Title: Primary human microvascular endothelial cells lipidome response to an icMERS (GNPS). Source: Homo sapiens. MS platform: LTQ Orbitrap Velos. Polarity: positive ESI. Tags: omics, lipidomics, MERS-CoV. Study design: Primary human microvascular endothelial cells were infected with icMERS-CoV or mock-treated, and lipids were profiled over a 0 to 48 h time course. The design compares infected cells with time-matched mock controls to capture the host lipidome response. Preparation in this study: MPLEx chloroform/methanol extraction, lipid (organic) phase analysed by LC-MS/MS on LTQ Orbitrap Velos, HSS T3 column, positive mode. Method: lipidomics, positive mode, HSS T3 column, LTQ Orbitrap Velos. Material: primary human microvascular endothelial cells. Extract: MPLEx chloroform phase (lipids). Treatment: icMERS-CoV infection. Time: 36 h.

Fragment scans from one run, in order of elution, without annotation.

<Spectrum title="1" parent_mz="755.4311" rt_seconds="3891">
<productMz>379.3621 381.3792 738.3945 380.3876 361.3597 737.7488 363.3713 339.9767 362.3439 342.0556 736.8563 340.9498 698.6061 735.9821</productMz>
<intensity>1.000 0.921 0.711 0.600 0.372 0.334 0.252 0.241 0.225 0.223 0.118 0.113 0.091 0.039</intensity>
</Spectrum>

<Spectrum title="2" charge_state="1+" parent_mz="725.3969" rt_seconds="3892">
<productMz>669.4992 351.3188 707.7966 613.4225 708.4730 333.3002 339.9486 706.7919</productMz>
<intensity>1.000 0.192 0.141 0.092 0.083 0.063 0.047 0.038</intensity>
</Spectrum>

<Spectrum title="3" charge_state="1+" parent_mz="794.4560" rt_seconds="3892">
<productMz>184.0735 264.2686 368.3521 313.1986 125.0000 255.1579 197.1152 341.2318 355.2459 139.0729 95.0852 252.2684 123.1175 282.2815</productMz>
<intensity>1.000 0.381 0.147 0.134 0.057 0.056 0.048 0.044 0.044 0.042 0.039 0.036 0.034 0.034</intensity>
</Spectrum>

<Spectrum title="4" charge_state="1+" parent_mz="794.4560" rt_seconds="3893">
<productMz>653.6154 776.8160 614.7781 775.9012 495.5412 521.5107 184.1840 368.3794 777.7973 738.7025 737.6695 632.7665 577.6516 751.7866</productMz>
<intensity>1.000 0.964 0.779 0.760 0.501 0.471 0.384 0.376 0.317 0.315 0.311 0.271 0.215 0.212</intensity>
</Spectrum>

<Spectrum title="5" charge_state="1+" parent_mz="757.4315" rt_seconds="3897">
<productMz>739.8824 380.4147 740.5851 379.4354 738.7290 383.4739 342.1518 697.8304 361.3862 340.2343 280.9984 503.3077 700.7133 343.0668</productMz>
<intensity>1.000 0.785 0.710 0.376 0.307 0.242 0.228 0.191 0.125 0.089 0.089 0.088 0.077 0.071</intensity>
</Spectrum>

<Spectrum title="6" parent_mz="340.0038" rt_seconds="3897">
<productMz>340.0052 276.0431 130.9915 196.9834 218.9853 121.0193 263.0115 104.0163 124.0226 216.9896 105.0242 168.9881 230.0218 118.9913</productMz>
<intensity>1.000 0.215 0.136 0.051 0.023 0.017 0.017 0.016 0.011 0.011 0.010 0.010 0.009 0.008</intensity>
</Spectrum>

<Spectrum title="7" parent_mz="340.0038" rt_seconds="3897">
<productMz>276.1048 263.1011 218.9746 322.3441 104.0244 197.1164 304.3393 284.3058 130.9961 294.3504 124.0821</productMz>
<intensity>1.000 0.311 0.160 0.145 0.135 0.100 0.087 0.062 0.061 0.037 0.033</intensity>
</Spectrum>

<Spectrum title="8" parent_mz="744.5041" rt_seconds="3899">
<productMz>184.0734 603.5362 726.7294 109.1014 95.0845 329.3018 271.0341 692.2239 569.9913 225.9994 450.1562 145.8750 672.9987 252.8608</productMz>
<intensity>1.000 0.259 0.143 0.098 0.071 0.057 0.056 0.056 0.055 0.054 0.053 0.053 0.051 0.050</intensity>
</Spectrum>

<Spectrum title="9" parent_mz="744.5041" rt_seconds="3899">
<productMz>726.7880 603.5721 725.8201 184.0878 684.7587 708.8864 727.7980 686.8454 712.7236 476.5032 474.3691 714.8132 688.5902 517.5561</productMz>
<intensity>1.000 0.478 0.362 0.134 0.122 0.100 0.095 0.087 0.077 0.076 0.066 0.057 0.051 0.045</intensity>
</Spectrum>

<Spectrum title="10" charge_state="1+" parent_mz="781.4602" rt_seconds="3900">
<productMz>640.6499 763.7667 639.6209 762.7251 392.3185 764.6605 725.6356 721.8340 393.2968 481.4221 724.7750 390.3190 480.4305 723.8238</productMz>
<intensity>1.000 0.511 0.484 0.356 0.179 0.130 0.111 0.105 0.100 0.089 0.088 0.083 0.063 0.061</intensity>
</Spectrum>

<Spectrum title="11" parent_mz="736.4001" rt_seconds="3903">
<productMz>184.0734 185.0771 255.1568 186.0774 197.1154 531.1815 573.7170 552.7471 302.1278 223.7588 267.3060 288.7622 314.7863 141.9810</productMz>
<intensity>1.000 0.209 0.158 0.083 0.052 0.048 0.042 0.039 0.039 0.035 0.035 0.035 0.034 0.030</intensity>
</Spectrum>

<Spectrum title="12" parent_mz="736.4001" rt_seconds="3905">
<productMz>718.7341 717.7625 701.7624 719.7792 184.0459 680.7355 185.0958 255.1642 675.7572 551.6655 676.5913 536.6577 679.6791 535.6950</productMz>
<intensity>1.000 0.621 0.386 0.347 0.245 0.132 0.123 0.116 0.111 0.102 0.099 0.098 0.094 0.094</intensity>
</Spectrum>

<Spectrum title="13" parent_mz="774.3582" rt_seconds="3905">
<productMz>755.7972 633.6931 184.0191 756.8046 713.7468 715.7566 714.7009 632.7863 717.7627 390.3555 728.8278 685.7305 737.8719 718.6807</productMz>
<intensity>1.000 0.913 0.759 0.683 0.182 0.104 0.094 0.094 0.091 0.081 0.079 0.076 0.072 0.071</intensity>
</Spectrum>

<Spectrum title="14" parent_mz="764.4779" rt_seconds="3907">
<productMz>408.4141 321.9686 747.4792 407.3688 746.7885 579.6656 745.8212 390.3715 184.0093 322.9705 389.4266 507.1805 728.8309 703.9629</productMz>
<intensity>1.000 0.614 0.558 0.416 0.405 0.382 0.338 0.317 0.243 0.183 0.149 0.068 0.066 0.060</intensity>
</Spectrum>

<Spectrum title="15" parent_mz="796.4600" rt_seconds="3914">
<productMz>551.5099 778.7608 655.5876 184.0031 777.8158 779.6417 477.4844 763.5656 497.5207 739.7111 740.6780 760.8066 738.7393 579.6134</productMz>
<intensity>1.000 0.914 0.809 0.526 0.455 0.387 0.362 0.321 0.184 0.162 0.144 0.144 0.129 0.125</intensity>
</Spectrum>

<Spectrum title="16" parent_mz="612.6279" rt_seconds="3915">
<productMz>262.2761 288.1917 594.6279 270.1873 595.6699 554.6457 368.3789 264.2343 555.5922 214.2192 357.1231 355.1792 593.5969 547.6684</productMz>
<intensity>1.000 0.496 0.248 0.210 0.136 0.090 0.087 0.086 0.060 0.051 0.050 0.037 0.031 0.030</intensity>
</Spectrum>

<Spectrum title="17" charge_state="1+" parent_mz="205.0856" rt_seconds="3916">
<productMz>205.0874 122.0055 146.9290 147.9675 110.0499</productMz>
<intensity>1.000 0.691 0.671 0.625 0.597</intensity>
</Spectrum>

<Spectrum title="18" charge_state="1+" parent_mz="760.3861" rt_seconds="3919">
<productMz>184.0211 505.0892 281.0109 742.7296 392.2615 283.0406 741.7527 431.0938 503.0831 504.1534 282.0089 429.1429 430.0746 448.3914</productMz>
<intensity>1.000 0.724 0.576 0.453 0.356 0.314 0.311 0.299 0.276 0.233 0.217 0.198 0.160 0.112</intensity>
</Spectrum>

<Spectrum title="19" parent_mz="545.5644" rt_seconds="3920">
<productMz>527.5897 167.1576 191.1926 528.5618 487.5148 149.1917 233.1937 123.0779 137.0944 177.2193 121.1422 163.1561 431.4218 509.6188</productMz>
<intensity>1.000 0.161 0.143 0.117 0.098 0.072 0.070 0.060 0.059 0.049 0.042 0.034 0.031 0.030</intensity>
</Spectrum>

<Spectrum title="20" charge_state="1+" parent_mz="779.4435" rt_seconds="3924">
<productMz>762.3493 340.0544 760.8088 744.6948 371.0294 405.3740 654.7475 650.3841 664.4816 372.0339 594.3061 373.0305 636.3171 622.2369</productMz>
<intensity>1.000 0.184 0.126 0.122 0.118 0.111 0.075 0.065 0.064 0.064 0.060 0.054 0.053 0.053</intensity>
</Spectrum>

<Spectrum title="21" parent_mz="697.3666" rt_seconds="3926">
<productMz>679.7487 323.3541 678.7487 680.5291 356.4276 641.6127 640.6216 639.8030 339.9906 311.3234 355.2990 305.3812 429.3631 413.4542</productMz>
<intensity>1.000 0.760 0.695 0.661 0.628 0.431 0.297 0.237 0.230 0.154 0.137 0.127 0.099 0.089</intensity>
</Spectrum>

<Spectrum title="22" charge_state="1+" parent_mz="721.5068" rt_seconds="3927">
<productMz>184.0734 185.0765 185.1282 324.3629 109.1009 296.3306 123.1167 95.0855 127.0865 535.5611 111.1174</productMz>
<intensity>1.000 0.123 0.075 0.068 0.060 0.058 0.043 0.039 0.037 0.032 0.030</intensity>
</Spectrum>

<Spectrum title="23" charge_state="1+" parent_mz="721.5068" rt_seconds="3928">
<productMz>703.7703 702.7759 184.0828 704.7456 686.7877 663.7336 535.7620 580.5515 536.6617 661.7270 451.4710 685.8730 534.6545 619.6961</productMz>
<intensity>1.000 0.471 0.336 0.334 0.201 0.190 0.186 0.122 0.122 0.120 0.115 0.108 0.101 0.094</intensity>
</Spectrum>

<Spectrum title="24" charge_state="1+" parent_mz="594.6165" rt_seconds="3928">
<productMz>594.6138 576.6071 312.3260 340.3576 267.2683 295.3000 280.2996 294.3153 284.2951 239.2373 310.3109 298.3110 112.1120 323.3314</productMz>
<intensity>1.000 0.647 0.203 0.087 0.080 0.064 0.056 0.051 0.043 0.042 0.039 0.037 0.030 0.029</intensity>
</Spectrum>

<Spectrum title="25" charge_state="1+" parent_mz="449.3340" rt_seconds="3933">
<productMz>290.1623 141.0858 142.1593 291.1758 309.3152 85.1151 308.2598 365.3888 289.2005 432.3649 430.8969 337.3606 295.2934 323.2612</productMz>
<intensity>1.000 0.880 0.806 0.791 0.516 0.371 0.361 0.340 0.328 0.202 0.181 0.159 0.139 0.136</intensity>
</Spectrum>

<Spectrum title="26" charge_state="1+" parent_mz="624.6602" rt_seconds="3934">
<productMz>606.7286 605.7326 607.7104 588.7499 539.6835 324.3703</productMz>
<intensity>1.000 0.317 0.097 0.056 0.046 0.035</intensity>
</Spectrum>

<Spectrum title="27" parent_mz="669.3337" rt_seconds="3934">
<productMz>650.6375 300.2897 282.2794 324.3628 580.6031 566.5873 524.5402 352.3943 552.5715 538.5550 264.2685 594.6191 510.5253 482.4933</productMz>
<intensity>1.000 0.519 0.473 0.395 0.371 0.363 0.333 0.323 0.311 0.311 0.280 0.279 0.275 0.275</intensity>
</Spectrum>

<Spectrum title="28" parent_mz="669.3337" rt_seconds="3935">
<productMz>650.7176 651.7200 632.6746 324.3991 352.3995 633.7055 566.6262 552.6093 524.6644 538.5922 295.2374 580.6898 594.6486 510.6204</productMz>
<intensity>1.000 0.697 0.060 0.049 0.047 0.042 0.041 0.041 0.041 0.040 0.039 0.037 0.034 0.033</intensity>
</Spectrum>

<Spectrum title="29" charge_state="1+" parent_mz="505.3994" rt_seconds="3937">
<productMz>487.4097 151.1865 306.3418 459.5021 488.3918 337.3926 137.1469 449.5318 431.4304 379.1157 264.3110 125.1008 281.3181 193.1652</productMz>
<intensity>1.000 0.128 0.125 0.120 0.105 0.097 0.092 0.085 0.084 0.082 0.069 0.068 0.065 0.064</intensity>
</Spectrum>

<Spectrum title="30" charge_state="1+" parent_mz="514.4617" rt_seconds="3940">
<productMz>470.5062 471.5021 458.3997 190.0816 356.4350 469.5141</productMz>
<intensity>1.000 0.131 0.075 0.053 0.052 0.037</intensity>
</Spectrum>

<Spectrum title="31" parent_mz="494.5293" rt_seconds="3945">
<productMz>476.4638 439.2101 370.3943</productMz>
<intensity>1.000 0.879 0.510</intensity>
</Spectrum>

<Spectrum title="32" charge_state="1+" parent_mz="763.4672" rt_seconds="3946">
<productMz>622.6957 407.4048 621.7257 389.4129 184.0585 745.8282 744.8475 746.5815 321.9728 702.8174 578.5975 703.7504 727.8257 688.8914</productMz>
<intensity>1.000 0.754 0.391 0.307 0.304 0.274 0.273 0.233 0.128 0.090 0.087 0.076 0.050 0.043</intensity>
</Spectrum>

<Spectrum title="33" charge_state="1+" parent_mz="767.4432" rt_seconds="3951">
<productMz>393.3589 375.3630 749.8028 750.5095 339.9737 711.6088 748.7296 710.6928 709.7812</productMz>
<intensity>1.000 0.399 0.310 0.241 0.163 0.147 0.104 0.053 0.032</intensity>
</Spectrum>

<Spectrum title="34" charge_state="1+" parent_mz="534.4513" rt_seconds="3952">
<productMz>516.5840 268.3058 266.2045 476.5450 504.5921 308.3660 490.5681 515.6964 296.3211 324.3516 450.5250 408.4551 350.3782 506.5744</productMz>
<intensity>1.000 0.185 0.182 0.174 0.161 0.153 0.151 0.136 0.115 0.096 0.089 0.085 0.079 0.072</intensity>
</Spectrum>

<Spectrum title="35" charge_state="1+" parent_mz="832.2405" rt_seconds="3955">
<productMz>355.0705 184.0736 221.0848 281.0514 299.0621 149.0451 415.0371 341.0183 285.0099 359.0289 225.0433 239.0952 400.9854 266.9996</productMz>
<intensity>1.000 0.502 0.453 0.445 0.364 0.303 0.248 0.236 0.219 0.200 0.167 0.150 0.120 0.087</intensity>
</Spectrum>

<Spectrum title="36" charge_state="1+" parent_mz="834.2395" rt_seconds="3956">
<productMz>355.0703 357.0679 221.0846 281.0511 149.0450 356.0709 299.0619 341.0181 285.0096 225.0432 239.0951 283.0486 415.0366 417.0357</productMz>
<intensity>1.000 0.673 0.662 0.593 0.529 0.522 0.425 0.265 0.253 0.252 0.237 0.219 0.215 0.212</intensity>
</Spectrum>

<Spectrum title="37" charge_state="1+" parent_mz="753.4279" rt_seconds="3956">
<productMz>379.3200 736.2294 361.3608 340.0177 697.6940 734.8265 696.7897</productMz>
<intensity>1.000 0.415 0.350 0.166 0.075 0.060 0.037</intensity>
</Spectrum>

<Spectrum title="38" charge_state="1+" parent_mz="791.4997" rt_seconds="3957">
<productMz>435.4657 417.4704 606.6009 321.9696 774.5640 773.9196 605.6771 772.9056 649.6870</productMz>
<intensity>1.000 0.470 0.261 0.186 0.133 0.089 0.043 0.041 0.034</intensity>
</Spectrum>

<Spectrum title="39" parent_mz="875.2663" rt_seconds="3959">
<productMz>856.9669 690.8503 858.0256 815.8730 839.7197 689.6650 687.8843 630.8019 601.6432 476.7452 227.2451 788.7626 408.4409 814.8259</productMz>
<intensity>1.000 0.560 0.462 0.358 0.348 0.324 0.324 0.286 0.234 0.218 0.154 0.152 0.151 0.149</intensity>
</Spectrum>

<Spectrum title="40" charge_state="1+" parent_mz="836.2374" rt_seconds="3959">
<productMz>357.0681 221.0847 355.0699 149.0450 356.0710 283.0486 281.0511 358.0677 301.0593 299.0621 223.0814 359.0637 282.0512 343.0152</productMz>
<intensity>1.000 0.497 0.456 0.456 0.402 0.370 0.333 0.311 0.303 0.295 0.293 0.245 0.224 0.222</intensity>
</Spectrum>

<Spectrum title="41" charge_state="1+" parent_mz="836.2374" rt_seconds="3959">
<productMz>357.0798 356.0900 355.0695 358.0442 359.0515 505.1298 283.0342 281.0338 476.3765 507.1656 819.0853 506.1842 431.1203 282.0077</productMz>
<intensity>1.000 0.598 0.533 0.434 0.302 0.187 0.182 0.166 0.137 0.136 0.110 0.105 0.098 0.097</intensity>
</Spectrum>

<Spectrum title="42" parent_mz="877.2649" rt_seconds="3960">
<productMz>817.7689 858.9786 859.8289 816.9814 819.7320 830.9080 607.6497 841.7834 818.8278 595.5519 603.5460 843.9225 803.8185 745.8622</productMz>
<intensity>1.000 0.753 0.701 0.453 0.232 0.232 0.224 0.218 0.175 0.163 0.157 0.154 0.152 0.137</intensity>
</Spectrum>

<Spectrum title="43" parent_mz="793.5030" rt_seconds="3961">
<productMz>435.4960 437.4666 436.4930 417.4503 775.9134 776.5769 418.4708 774.9055 322.0128 324.0129 323.0073 647.7208 608.6386 669.7216</productMz>
<intensity>1.000 0.909 0.710 0.473 0.425 0.377 0.321 0.298 0.254 0.225 0.161 0.109 0.102 0.088</intensity>
</Spectrum>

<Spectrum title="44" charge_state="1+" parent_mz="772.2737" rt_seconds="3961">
<productMz>221.0846 225.0432 149.0450 281.0512 239.0951 299.0619 295.1032 207.0325 147.0658 355.0703 369.1223 167.0555 209.0118</productMz>
<intensity>1.000 0.565 0.431 0.371 0.336 0.300 0.260 0.179 0.120 0.117 0.110 0.060 0.033</intensity>
</Spectrum>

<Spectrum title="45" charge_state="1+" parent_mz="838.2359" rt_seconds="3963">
<productMz>357.0680 358.0679 359.0652 283.0485 223.0811 301.0589 149.0450 184.0735 221.0844 356.0715 355.0689 151.0415 222.0849 284.0490</productMz>
<intensity>1.000 0.682 0.656 0.535 0.510 0.462 0.462 0.445 0.410 0.367 0.286 0.278 0.264 0.252</intensity>
</Spectrum>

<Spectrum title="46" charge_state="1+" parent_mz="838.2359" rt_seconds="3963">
<productMz>357.0912 358.0704 359.0613 356.1009 355.1276 283.0791 821.0384 507.1581 791.6034 360.1265 653.5941 819.9094 361.1032 500.4968</productMz>
<intensity>1.000 0.784 0.695 0.337 0.245 0.243 0.236 0.221 0.185 0.185 0.170 0.151 0.151 0.142</intensity>
</Spectrum>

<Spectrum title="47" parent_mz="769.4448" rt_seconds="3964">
<productMz>751.9323 393.4521 750.8288 711.8189 752.6335 712.8529 377.4414 628.7477 713.7535 375.4124 496.5184 468.4927 341.0938 709.6564</productMz>
<intensity>1.000 0.682 0.472 0.402 0.303 0.218 0.207 0.196 0.143 0.140 0.121 0.120 0.120 0.115</intensity>
</Spectrum>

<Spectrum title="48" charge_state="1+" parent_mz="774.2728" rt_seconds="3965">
<productMz>221.0848 225.0433 149.0451 239.0951 281.0514 222.0850 223.0810 299.0619 295.1033 207.0327 226.0436 227.0396 147.0660 283.0486</productMz>
<intensity>1.000 0.638 0.524 0.337 0.317 0.261 0.228 0.228 0.216 0.201 0.155 0.152 0.143 0.138</intensity>
</Spectrum>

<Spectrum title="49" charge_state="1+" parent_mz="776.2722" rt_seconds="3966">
<productMz>221.0846 223.0810 149.0450 225.0433 222.0849 227.0397 239.0950 184.0735 226.0432 283.0487 281.0510 301.0590 151.0415 297.1011</productMz>
<intensity>1.000 0.744 0.684 0.641 0.496 0.432 0.380 0.372 0.290 0.275 0.275 0.269 0.260 0.239</intensity>
</Spectrum>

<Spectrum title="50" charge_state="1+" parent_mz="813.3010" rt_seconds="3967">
<productMz>673.7408 795.8141 629.6332 184.0709 796.8268 475.4126 474.3900 673.1064 392.3401 753.7670 476.4344 757.7484 503.5983 393.3807</productMz>
<intensity>1.000 0.260 0.256 0.210 0.193 0.180 0.113 0.068 0.046 0.041 0.039 0.038 0.034 0.032</intensity>
</Spectrum>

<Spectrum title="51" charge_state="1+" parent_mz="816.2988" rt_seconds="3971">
<productMz>184.0515 631.6158 798.8058 797.8649 675.7892 185.0774 675.0931 780.8120 756.9379 799.6271 758.8173 703.8661 784.9388 772.7505</productMz>
<intensity>1.000 0.737 0.677 0.421 0.320 0.145 0.108 0.105 0.099 0.091 0.090 0.080 0.080 0.078</intensity>
</Spectrum>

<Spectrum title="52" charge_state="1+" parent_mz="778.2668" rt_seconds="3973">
<productMz>223.0813 149.0449 184.0736 221.0848 227.0397 225.0431 151.0417 222.0849 283.0483 226.0430 301.0593 241.0922 224.0824 239.0952</productMz>
<intensity>1.000 0.868 0.814 0.758 0.758 0.615 0.563 0.506 0.478 0.433 0.374 0.348 0.303 0.299</intensity>
</Spectrum>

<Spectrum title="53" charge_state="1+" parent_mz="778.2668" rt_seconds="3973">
<productMz>761.1398 371.1666 223.0872 297.1342 759.8353 373.1160 372.1566 221.0735 743.8403 224.1155 298.1335 299.1079 225.1416 222.0880</productMz>
<intensity>1.000 0.469 0.458 0.449 0.433 0.404 0.370 0.302 0.292 0.250 0.235 0.230 0.219 0.209</intensity>
</Spectrum>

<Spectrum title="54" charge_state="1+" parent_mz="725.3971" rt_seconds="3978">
<productMz>351.3448 707.8727 708.5640 669.6343 706.7800 339.9545 333.3951 364.4025 668.7234 667.9383 594.7728 697.8927 689.9269 248.1284</productMz>
<intensity>1.000 0.792 0.380 0.377 0.346 0.259 0.252 0.103 0.099 0.092 0.075 0.070 0.069 0.059</intensity>
</Spectrum>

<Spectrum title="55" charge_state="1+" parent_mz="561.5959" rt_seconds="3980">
<productMz>543.6105 503.5717 544.6186 477.5261 519.5984 435.5036 393.4108 165.1353 542.6541 525.5964 123.1400 351.4156 151.1237 505.5204</productMz>
<intensity>1.000 0.345 0.267 0.164 0.124 0.115 0.100 0.094 0.092 0.091 0.063 0.060 0.057 0.052</intensity>
</Spectrum>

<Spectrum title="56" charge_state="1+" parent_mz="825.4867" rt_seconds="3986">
<productMz>713.4325 184.0735 769.4949 657.3706 185.0776 587.2900 643.3574 807.7695 124.9996</productMz>
<intensity>1.000 0.874 0.520 0.093 0.068 0.066 0.047 0.036 0.032</intensity>
</Spectrum>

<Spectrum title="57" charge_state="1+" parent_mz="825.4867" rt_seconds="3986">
<productMz>808.3783 451.4965 769.6166 807.0017 713.5161 767.9034 699.5245 184.1145</productMz>
<intensity>1.000 0.810 0.505 0.108 0.061 0.051 0.033 0.033</intensity>
</Spectrum>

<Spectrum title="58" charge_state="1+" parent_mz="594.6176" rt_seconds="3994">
<productMz>295.3324 267.3025 577.6431 323.3787 576.7157 239.2580 300.3357 559.6626 481.5891 480.5817 270.2884 272.2968 575.6559 366.4384</productMz>
<intensity>1.000 0.966 0.672 0.626 0.534 0.505 0.144 0.121 0.113 0.085 0.078 0.060 0.055 0.046</intensity>
</Spectrum>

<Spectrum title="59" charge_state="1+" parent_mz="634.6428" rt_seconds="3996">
<productMz>265.2720 264.2688 266.2750 283.2828 282.2793 253.2723 252.2690 284.2855 592.6392 616.6321 254.2751 368.3889 268.3000</productMz>
<intensity>1.000 0.716 0.330 0.190 0.143 0.124 0.099 0.066 0.064 0.051 0.034 0.033 0.032</intensity>
</Spectrum>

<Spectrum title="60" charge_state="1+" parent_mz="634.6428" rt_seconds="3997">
<productMz>616.6818 265.2764 264.2678 266.2501 604.6661 615.9483 617.3928 283.2638</productMz>
<intensity>1.000 0.371 0.270 0.155 0.142 0.086 0.059 0.033</intensity>
</Spectrum>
